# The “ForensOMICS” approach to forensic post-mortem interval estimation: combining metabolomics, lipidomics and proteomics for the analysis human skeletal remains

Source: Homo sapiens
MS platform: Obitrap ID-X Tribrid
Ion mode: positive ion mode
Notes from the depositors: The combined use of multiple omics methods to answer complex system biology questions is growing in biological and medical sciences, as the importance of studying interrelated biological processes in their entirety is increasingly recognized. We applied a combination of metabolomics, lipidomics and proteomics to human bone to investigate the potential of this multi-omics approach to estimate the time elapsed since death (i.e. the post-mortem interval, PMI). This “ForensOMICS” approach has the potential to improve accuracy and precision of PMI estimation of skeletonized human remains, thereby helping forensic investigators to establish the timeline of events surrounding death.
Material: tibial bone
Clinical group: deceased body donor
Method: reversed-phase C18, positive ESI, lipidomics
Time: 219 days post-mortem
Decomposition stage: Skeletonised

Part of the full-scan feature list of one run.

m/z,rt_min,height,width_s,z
727.5262,13.04,1.8e5,19,-
869.7552,13.05,4.3e5,11,1
921.8586,13.05,1.9e5,18,-
990.1783,13.05,1.7e5,9,-
888.6115,13.05,1.7e5,9,-
917.8333,13.11,5.4e5,10,-
686.5041,13.11,1.8e5,16,-
920.8539,13.12,4.0e5,12,-
862.7835,13.12,2.0e5,5,1
895.7706,13.15,4.5e5,10,1
894.8374,13.15,3.5e5,11,-
843.7391,13.15,1.7e5,11,-
916.8306,13.16,7.9e5,9,-
1038.7757,13.16,1.8e5,8,-
988.9180,13.18,4.8e5,6,1
597.7506,13.18,2.4e5,6,3
519.7110,13.18,2.1e5,8,-
967.6622,13.18,1.8e5,19,-
860.8045,13.18,1.7e5,12,-
513.8421,13.19,3.8e5,6,-
834.7893,13.19,1.9e5,15,-
510.0327,13.21,2.2e5,12,-
675.6623,13.22,1.7e5,6,-
674.6587,13.24,2.4e5,6,-
576.5343,13.24,1.8e5,18,-
632.6122,13.25,4.9e5,5,1
708.6429,13.25,2.4e5,7,1
467.4130,13.25,2.1e5,4,-
801.0613,13.25,2.0e5,4,-
423.3875,13.25,1.7e5,4,-
909.6201,13.25,1.6e5,32,-
766.7633,13.31,5.1e5,6,1
843.8335,13.31,3.6e5,9,-
740.7484,13.31,2.4e5,5,-
764.7479,13.31,2.0e5,9,1
794.7926,13.31,1.9e5,7,1
959.8804,13.32,3.2e5,9,-
509.6984,13.34,2.0e5,10,-
792.7783,13.35,2.1e5,9,-
504.7017,13.35,2.0e5,14,-
842.8304,13.36,5.8e5,6,-
806.7943,13.36,2.5e5,9,-
925.7598,13.37,2.8e5,6,1
958.8770,13.38,4.9e5,9,-
946.8761,13.38,4.1e5,7,1
790.8001,13.38,3.9e5,4,-
642.1106,13.38,2.0e5,6,-
651.7894,13.38,1.8e5,4,-
857.7535,13.38,3.9e5,5,1
1046.9092,13.38,3.8e5,5,1
899.7443,13.38,3.0e5,5,1
938.7722,13.39,1.8e5,5,-
1043.9891,13.42,6.5e5,5,1
1039.0334,13.42,4.5e5,5,1
1022.0081,13.42,4.4e5,3,1
946.1516,13.42,3.3e5,16,-
855.8091,13.42,2.9e5,5,-
1097.7943,13.42,2.8e5,19,-
791.8037,13.42,2.8e5,6,-
761.5443,13.42,2.7e5,9,-
956.8604,13.42,2.6e5,10,1
443.3363,13.42,2.4e5,3,-
1067.0646,13.42,2.1e5,6,1
829.7235,13.42,1.8e5,8,-
807.7975,13.42,1.7e5,13,-
939.7751,13.42,1.7e5,5,-
828.7213,13.45,3.0e5,6,-
782.7935,13.46,2.3e5,6,-
754.7642,13.47,5.8e5,5,1
830.7125,13.48,5.0e5,4,1
897.7866,13.49,1.8e5,5,-
519.7113,13.50,2.0e5,4,-
1053.0497,13.50,1.9e5,5,1
920.8603,13.51,7.4e5,12,1
868.8220,13.51,2.3e5,10,-
1058.0044,13.51,2.0e5,6,1
1036.0239,13.51,1.7e5,5,-
471.7953,13.51,1.7e5,4,-
369.3520,13.52,3.1e5,6,-
696.6642,13.53,1.8e5,7,-
1140.8163,13.54,4.6e5,3,-
923.6371,13.54,4.3e5,3,-
898.7868,13.54,3.6e5,6,-
773.5370,13.54,2.9e5,9,-
651.1205,13.54,2.9e5,6,-
598.4516,13.54,2.6e5,15,-
705.5126,13.54,1.7e5,8,-
514.3750,13.54,1.7e5,11,-
661.4871,13.54,1.7e5,7,-
1082.8021,13.54,1.7e5,37,-
577.4134,13.54,1.7e5,8,-
830.8313,13.55,2.5e5,6,1
778.7631,13.55,1.8e5,6,-
504.7017,13.55,1.7e5,9,-
722.6587,13.57,1.8e5,8,-
919.8498,13.59,5.5e5,14,-
651.7894,13.60,1.9e5,11,-
801.0605,13.60,1.9e5,10,-
944.8619,13.61,3.0e5,10,-
930.8445,13.62,6.9e5,3,-
1037.7727,13.62,6.4e5,3,-
852.7960,13.62,6.0e5,2,-
1008.7383,13.62,6.0e5,3,-
824.7669,13.62,6.0e5,2,-
865.5942,13.62,5.9e5,2,-
872.7691,13.62,5.6e5,3,-
898.7842,13.62,5.6e5,2,-
658.4735,13.62,5.3e5,7,-
1125.8245,13.62,5.1e5,7,1
541.4498,13.62,4.7e5,11,-
890.8127,13.62,4.5e5,2,-
510.4359,13.62,4.3e5,9,-
817.6426,13.62,4.2e5,4,-
407.3368,13.62,4.2e5,4,-
965.7155,13.62,4.1e5,10,-
620.4357,13.62,4.1e5,5,-
902.6261,13.62,4.0e5,4,-
780.7788,13.62,4.0e5,14,-
1053.7689,13.62,3.8e5,3,-
378.3303,13.62,3.6e5,2,-
422.3481,13.62,3.6e5,4,-
864.6232,13.62,3.5e5,6,-
844.5847,13.62,3.4e5,7,-
895.8474,13.62,3.3e5,13,-
922.6651,13.62,3.2e5,9,-
624.9559,13.62,3.2e5,3,-
699.5947,13.62,3.2e5,3,-
704.5416,13.62,3.1e5,4,-
483.8780,13.62,2.9e5,11,-
596.5088,13.62,2.8e5,5,-
967.6620,13.62,2.7e5,6,-
1170.8539,13.62,2.4e5,4,-
729.5910,13.62,2.3e5,4,-
554.4618,13.62,2.3e5,4,-
680.8054,13.62,2.0e5,5,-
805.5696,13.62,1.9e5,7,-
392.3374,13.62,1.9e5,13,-
966.6901,13.62,1.7e5,10,-
674.5008,13.62,1.7e5,11,-
862.8204,13.64,2.9e5,8,-
539.7176,13.65,1.8e5,9,-
578.7465,13.66,1.7e5,6,-
836.8044,13.67,1.8e5,7,1
863.8239,13.67,1.7e5,8,-
763.6952,13.69,2.9e5,10,1
612.7602,13.70,2.5e5,10,-
876.7994,13.74,7.2e5,3,1
902.8151,13.74,4.2e5,3,1
874.7841,13.74,2.9e5,6,-
848.7678,13.74,2.7e5,6,-
608.0973,13.77,1.7e5,8,-
861.6700,13.79,4.0e5,14,1
1169.8511,13.79,3.8e5,9,-
598.4516,13.79,2.9e5,3,-
794.7942,13.80,4.7e5,5,1
960.8917,13.80,4.6e5,8,-
896.8768,13.80,4.5e5,7,1
958.8775,13.80,3.9e5,9,1
1056.9797,13.80,2.1e5,4,1
986.9073,13.80,1.8e5,8,1
768.7793,13.82,5.1e5,5,1
911.8019,13.83,4.1e5,6,1
961.8961,13.83,2.4e5,8,-
948.8905,13.83,2.0e5,21,-
818.8313,13.84,4.2e5,6,1
885.7858,13.84,2.3e5,5,1
909.8634,13.86,7.4e5,6,1
536.4033,13.87,2.1e5,9,-
853.7993,13.89,3.6e5,7,1
1058.9963,13.89,2.5e5,4,1
924.1384,13.96,4.3e5,5,-
782.7951,13.96,3.4e5,4,1
884.8774,13.97,3.1e5,4,1
894.8464,13.98,5.1e5,10,1
920.8621,13.98,4.3e5,13,1
858.8617,13.98,2.4e5,7,1
727.5262,14.01,1.6e5,18,-
1093.7780,14.01,1.8e5,5,1
876.7988,14.02,3.0e5,4,-
910.8574,14.02,2.4e5,6,1
513.8423,14.02,1.6e5,3,-
946.8770,14.03,2.9e5,12,1
651.7892,14.03,1.9e5,8,-
1006.8351,14.07,2.5e5,6,1
779.0478,14.11,2.0e5,8,-
808.8098,14.13,2.6e5,9,-
859.1019,14.13,2.1e5,12,-
864.8359,14.13,2.0e5,4,1
890.8514,14.13,1.9e5,6,-
835.6189,14.13,1.8e5,59,-
950.9217,14.15,2.1e5,9,1
881.1151,14.15,1.7e5,11,-
876.7979,14.18,3.1e5,4,-
569.0683,14.19,1.7e5,7,-
510.4359,14.22,3.7e5,14,-
443.3355,14.22,3.6e5,2,-
1141.8209,14.22,3.1e5,2,-
686.5041,14.22,2.8e5,2,-
986.9086,14.22,2.4e5,7,-
881.8670,14.22,1.7e5,7,-
